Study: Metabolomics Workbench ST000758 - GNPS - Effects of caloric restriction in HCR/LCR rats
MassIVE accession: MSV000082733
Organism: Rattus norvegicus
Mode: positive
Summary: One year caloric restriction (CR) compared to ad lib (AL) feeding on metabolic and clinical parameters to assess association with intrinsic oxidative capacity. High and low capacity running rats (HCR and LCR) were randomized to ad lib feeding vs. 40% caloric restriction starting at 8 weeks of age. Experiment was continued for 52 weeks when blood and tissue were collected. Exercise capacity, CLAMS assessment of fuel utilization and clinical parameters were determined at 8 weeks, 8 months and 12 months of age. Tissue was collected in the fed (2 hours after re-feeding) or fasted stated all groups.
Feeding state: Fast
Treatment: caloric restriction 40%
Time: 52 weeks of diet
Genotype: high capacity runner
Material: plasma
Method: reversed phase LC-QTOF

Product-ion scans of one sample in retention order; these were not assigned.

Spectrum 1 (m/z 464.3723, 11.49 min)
74.098; 89
88.113; 8
147.066; 11
149.034; 11
171.144; 6
181.027; 12
207.030; 22
341.017; 29
341.044; 8
342.022; 8
343.017; 93
361.025; 25
429.076; 9
431.083; 71
447.094; 9
447.118; 66
447.150; 14
464.370; 100

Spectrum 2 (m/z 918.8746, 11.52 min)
369.353; 2
575.495; 3
591.565; 12
593.592; 3
603.530; 14
605.549; 2
617.586; 27
619.597; 71
621.613; 64
631.560; 3
633.577; 2
645.613; 27
647.642; 3
883.896; 2
897.808; 2
901.854; 17
901.947; 2
918.879; 100

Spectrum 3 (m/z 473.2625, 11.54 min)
59.063; 15
88.115; 2
102.127; 5
301.138; 4
413.264; 62
456.247; 1
473.264; 100

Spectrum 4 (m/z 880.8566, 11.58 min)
490.389; 2
537.484; 2
537.510; 5
537.530; 3
551.517; 5
551.538; 3
565.516; 11
565.547; 8
579.565; 74
593.582; 59
607.598; 100
621.576; 4
621.611; 21
621.643; 4
635.579; 3
773.563; 2
863.849; 29
880.865; 96

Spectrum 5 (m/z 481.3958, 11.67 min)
88.113; 50
89.118; 24
198.962; 4
256.962; 10
257.001; 28
275.017; 13
282.048; 7
316.922; 12
361.039; 6
372.113; 6
373.978; 4
418.374; 8
420.960; 6
420.977; 9
421.019; 8
421.213; 4
421.300; 4
481.400; 100

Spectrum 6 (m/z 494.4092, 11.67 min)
60.083; 3
88.114; 8
102.128; 100
103.132; 44
104.108; 2
104.131; 2
104.137; 2
371.041; 6
399.060; 1
417.215; 3
452.130; 1
494.406; 71

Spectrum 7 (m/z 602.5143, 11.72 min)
88.114; 54
212.112; 3
253.158; 1
369.353; 3
370.354; 1
384.315; 1
441.308; 3
483.354; 5
542.268; 1
549.354; 3
567.280; 2
567.411; 2
585.398; 3
585.456; 3
602.509; 100

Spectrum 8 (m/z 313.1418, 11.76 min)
88.115; 4
91.056; 66
105.033; 7
149.023; 100
157.105; 4
159.113; 8
205.082; 26
221.128; 2
277.209; 4
278.201; 5
295.230; 1
296.196; 8

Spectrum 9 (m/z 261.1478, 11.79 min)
98.976; 100
99.980; 46
101.060; 9
116.986; 13
131.087; 10
140.001; 25
141.006; 18
141.018; 13
141.039; 10
158.993; 21
159.010; 16
159.033; 19
160.000; 20
160.029; 11
200.016; 18
201.027; 18
201.077; 9
226.184; 32

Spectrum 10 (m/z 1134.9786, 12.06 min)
369.350; 15
370.355; 1
429.371; 44
430.374; 3
553.491; 3
593.525; 2
609.484; 1
749.602; 23
977.821; 1
1099.927; 2
1117.942; 100
1134.964; 46

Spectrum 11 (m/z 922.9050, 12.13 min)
369.351; 4
515.411; 5
537.519; 6
551.502; 5
565.551; 8
579.536; 8
593.583; 16
607.562; 7
621.615; 60
635.583; 2
635.612; 4
649.646; 100
663.623; 4
663.676; 3
677.687; 3
905.738; 3
905.882; 19
922.908; 78

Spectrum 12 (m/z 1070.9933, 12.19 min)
603.529; 1
631.561; 1
659.593; 6
661.615; 1
663.454; 1
685.604; 1
687.624; 18
713.635; 1
715.653; 4
743.685; 3
771.716; 12
773.729; 2
797.730; 1
799.745; 1
1053.965; 3
1070.994; 100

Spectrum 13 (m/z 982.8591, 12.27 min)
165.091; 4
287.276; 1
291.230; 1
347.262; 1
369.351; 69
429.372; 2
430.380; 4
431.387; 40
535.449; 9
597.484; 4
656.492; 1
657.505; 2
709.459; 1
799.723; 3
964.727; 1
965.729; 24
965.823; 37
982.854; 100

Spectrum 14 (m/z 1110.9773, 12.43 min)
295.227; 2
367.336; 1
369.351; 25
429.371; 22
431.384; 1
645.558; 2
663.564; 6
725.602; 1
993.842; 1
1075.934; 21
1093.943; 86
1110.971; 100

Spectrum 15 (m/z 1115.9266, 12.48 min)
369.348; 1
370.355; 1
452.358; 2
615.470; 16
685.545; 6
686.553; 2
687.563; 1
963.804; 15
1044.839; 4
1115.918; 100

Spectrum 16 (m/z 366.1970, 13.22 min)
88.114; 63
102.129; 2
149.023; 1
201.045; 11
263.020; 1
279.093; 100
295.225; 3
313.243; 2
325.140; 1
331.256; 3
349.256; 4
349.296; 7
366.198; 19

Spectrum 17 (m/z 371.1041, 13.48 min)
59.064; 22
88.114; 22
102.131; 13
129.056; 38
147.062; 13
166.953; 26
184.964; 12
250.970; 13
266.999; 46
268.262; 42
268.977; 100
269.016; 14
285.011; 16
311.126; 15
353.322; 15
354.372; 20
355.069; 87
371.104; 87

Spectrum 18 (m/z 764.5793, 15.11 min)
102.128; 100
184.074; 5
185.080; 4
579.533; 94
617.176; 7
729.588; 5

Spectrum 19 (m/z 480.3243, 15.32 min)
88.114; 100
89.117; 36
90.120; 3
102.129; 4
223.063; 2
281.049; 2
297.081; 2
414.271; 1
427.355; 1
445.365; 4
445.385; 1
463.132; 2
463.376; 10
480.328; 16

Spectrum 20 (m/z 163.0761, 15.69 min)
55.058; 6
57.074; 8
62.932; 16
77.041; 52
79.056; 6
80.948; 9
89.061; 5
91.058; 18
101.098; 8
102.969; 22
103.956; 16
105.034; 93
115.054; 12
117.069; 8
133.068; 5
145.065; 15
147.087; 7
163.075; 100

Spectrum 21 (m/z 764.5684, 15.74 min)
102.129; 12
413.263; 1
579.532; 15
764.569; 100

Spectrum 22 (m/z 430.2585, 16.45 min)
88.114; 100
102.128; 7
151.096; 1
165.092; 1
325.955; 3
333.299; 15
342.019; 8
350.326; 5
384.337; 7
413.242; 5
413.265; 2
413.301; 10
413.321; 2
413.367; 4

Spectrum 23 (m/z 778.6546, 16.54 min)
116.143; 2
209.012; 3
221.047; 12
225.004; 2
237.044; 10
253.038; 4
461.287; 2
473.327; 15
479.298; 4
489.319; 3
491.339; 16
507.334; 3
725.607; 4
731.573; 5
743.618; 99
760.658; 4
761.627; 28
778.654; 100

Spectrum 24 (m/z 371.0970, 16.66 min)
59.063; 13
73.049; 7
88.113; 9
129.055; 19
147.064; 5
164.956; 5
166.952; 26
184.962; 5
194.957; 9
265.017; 6
266.998; 48
268.261; 14
268.978; 100
281.048; 10
285.008; 11
311.125; 9
354.369; 11
355.068; 67

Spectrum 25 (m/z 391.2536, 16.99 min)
57.073; 2
71.088; 3
113.133; 3
121.029; 2
149.024; 100
167.034; 13
261.148; 2
279.159; 7

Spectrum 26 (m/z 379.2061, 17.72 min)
88.115; 6
149.023; 15
154.930; 6
172.943; 13
196.943; 9
214.953; 100
232.966; 24
256.964; 22
256.997; 9
258.964; 28
274.973; 13
275.012; 12
276.976; 15
277.008; 6
318.961; 8
319.007; 9
360.850; 6
362.312; 6

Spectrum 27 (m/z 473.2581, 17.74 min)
59.063; 14
88.114; 3
254.950; 3
301.135; 4
303.004; 5
332.878; 4
342.965; 3
368.946; 3
368.987; 5
369.029; 5
385.014; 7
385.159; 6
387.930; 5
413.267; 60
414.925; 4
415.269; 3
454.900; 3
473.264; 100

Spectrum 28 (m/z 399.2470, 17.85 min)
59.063; 5
173.094; 7
198.896; 22
199.074; 9
214.955; 4
278.853; 70
287.109; 5
296.863; 40
299.161; 20
300.841; 9
338.875; 16
338.966; 11
353.322; 4
356.892; 4
381.315; 44
382.374; 15
382.402; 5
399.246; 100

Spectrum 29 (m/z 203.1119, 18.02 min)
83.000; 72
101.009; 100
105.071; 4
111.006; 4
119.021; 29
143.020; 31
143.057; 36
143.068; 7
151.073; 4
161.033; 15
161.051; 5
161.066; 36
161.100; 4
168.108; 9
185.046; 7
185.083; 4
186.091; 11
203.111; 14

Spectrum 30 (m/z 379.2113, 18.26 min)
149.023; 24
154.935; 9
172.942; 16
196.947; 7
214.953; 100
216.953; 6
230.900; 3
232.964; 21
256.928; 5
256.963; 20
256.986; 5
257.000; 13
257.969; 5
258.951; 23
274.976; 11
275.008; 12
276.981; 4
337.012; 4

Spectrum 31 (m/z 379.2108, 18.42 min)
149.023; 25
154.934; 8
172.944; 18
196.943; 7
214.954; 100
230.985; 5
232.963; 27
249.071; 4
256.966; 24
256.995; 5
258.942; 7
258.963; 13
274.895; 4
274.971; 10
275.013; 13
276.962; 9
319.000; 7
379.210; 6

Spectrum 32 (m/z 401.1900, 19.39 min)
88.113; 4
149.023; 1
172.942; 1
192.978; 1
214.955; 3
256.968; 1
280.924; 3
289.066; 9
296.909; 1
296.958; 14
297.033; 2
314.963; 3
340.945; 1
341.097; 3
357.008; 1
383.324; 1
383.333; 1
401.192; 100
